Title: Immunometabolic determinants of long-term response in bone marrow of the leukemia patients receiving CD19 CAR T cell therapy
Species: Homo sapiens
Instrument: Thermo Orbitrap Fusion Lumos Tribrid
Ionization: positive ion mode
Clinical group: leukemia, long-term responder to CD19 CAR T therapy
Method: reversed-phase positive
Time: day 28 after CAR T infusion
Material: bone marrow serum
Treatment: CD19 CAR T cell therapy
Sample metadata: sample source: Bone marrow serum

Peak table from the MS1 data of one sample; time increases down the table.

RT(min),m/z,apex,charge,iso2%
10.22,611.7666,1.2e6,3,-
10.22,112.5195,1.2e6,-,-
10.22,548.7283,1.0e6,-,-
10.22,753.5237,8.1e5,-,-
10.23,123.0804,3.2e6,-,-
10.23,791.5600,1.5e6,2,-
10.23,491.2663,1.4e6,-,-
10.23,660.8000,1.1e6,-,-
10.23,533.7180,9.9e5,-,-
10.23,811.5309,9.6e5,-,-
10.23,400.7644,8.7e5,-,-
10.23,713.4825,7.8e5,-,-
10.23,723.8378,7.8e5,-,-
10.24,675.1404,1.1e6,-,-
10.24,592.9269,1.0e6,-,-
10.24,687.9860,7.7e5,-,-
10.25,696.4998,5.0e6,2,-
10.25,178.2877,4.4e6,-,-
10.25,848.6298,3.6e6,1,-
10.25,702.5627,3.1e6,-,-
10.25,529.3957,1.0e6,-,-
10.25,101.0114,9.7e5,-,-
10.25,597.4258,9.2e5,-,-
10.25,675.8086,8.9e5,-,-
10.25,738.8478,8.1e5,3,-
10.25,664.4597,7.1e5,-,-
10.26,757.5570,5.1e6,-,-
10.26,601.4397,4.3e6,2,-
10.26,787.6033,3.1e6,-,-
10.26,645.7895,1.1e6,-,-
10.26,379.2433,9.7e5,-,-
10.26,497.8661,7.7e5,2,-
10.26,812.0319,7.7e5,-,-
10.26,692.9206,6.8e5,-,-
10.27,769.5478,2.4e6,2,-
10.27,582.4158,1.4e6,3,-
10.27,622.2652,1.2e6,-,-
10.27,699.4798,9.3e5,-,-
10.27,593.4266,9.2e5,-,-
10.27,603.9172,8.8e5,-,-
10.27,884.4934,8.3e5,-,-
10.27,691.9144,8.1e5,-,-
10.27,337.2738,7.8e5,-,-
10.28,355.2843,4.5e6,1,-
10.28,832.5837,2.8e6,-,-
10.28,395.2769,2.2e6,-,-
10.28,679.9141,2.2e6,2,-
10.28,340.5942,1.7e6,-,-
10.28,667.9144,1.4e6,2,-
10.28,679.4132,1.4e6,-,-
10.28,290.6302,7.9e5,-,-
10.28,939.5804,6.9e5,2,-
10.29,577.2580,5.4e6,1,-
10.29,548.7995,4.8e6,2,-
10.29,548.2999,4.1e6,-,-
10.29,674.4864,4.0e6,2,-
10.29,1039.6716,3.3e6,1,-
10.29,506.3793,2.3e6,2,-
10.29,502.3298,1.6e6,1,-
10.29,323.2985,1.6e6,-,-
10.29,287.6337,1.3e6,-,-
10.29,570.9132,1.2e6,-,-
10.29,808.4653,9.8e5,2,-
10.29,667.4130,9.3e5,-,-
10.29,631.4469,9.1e5,-,-
10.29,758.1941,8.9e5,-,-
10.29,1301.8994,8.0e5,-,-
10.30,340.0951,1.6e6,-,-
10.30,339.1578,1.4e6,-,-
10.30,576.7591,1.2e6,-,-
10.30,675.4896,1.1e6,-,-
10.30,994.7240,1.1e6,1,-
10.30,646.1244,1.0e6,-,-
10.30,692.4174,8.6e5,-,-
10.30,658.5100,8.3e5,-,-
10.30,709.1627,7.8e5,3,-
10.30,328.2543,7.3e5,-,-
10.31,701.5592,6.5e6,-,-
10.31,804.6031,1.6e6,1,-
10.31,112.5196,1.5e6,-,-
10.31,694.8214,1.1e6,-,-
10.31,519.4042,9.1e5,-,-
10.31,842.5940,7.9e5,-,-
10.31,339.5958,6.8e5,-,-
10.32,579.4265,4.2e6,2,-
10.32,652.4738,3.2e6,2,-
10.32,772.5348,8.9e5,-,-
10.32,1043.7025,8.6e5,-,-
10.32,757.8608,8.0e5,-,-
10.32,620.4340,7.4e5,-,-
10.32,655.4523,6.9e5,-,-
10.32,568.0746,1.3e6,-,-
10.32,738.5127,9.2e5,-,-
10.32,745.5569,9.1e5,-,-
10.33,124.0869,2.6e6,-,-
10.33,140.9957,2.3e6,-,-
10.33,747.5338,2.1e6,2,-
10.33,146.9803,1.7e6,-,-
10.33,550.8159,1.0e6,-,-
10.33,690.4733,8.7e5,-,-
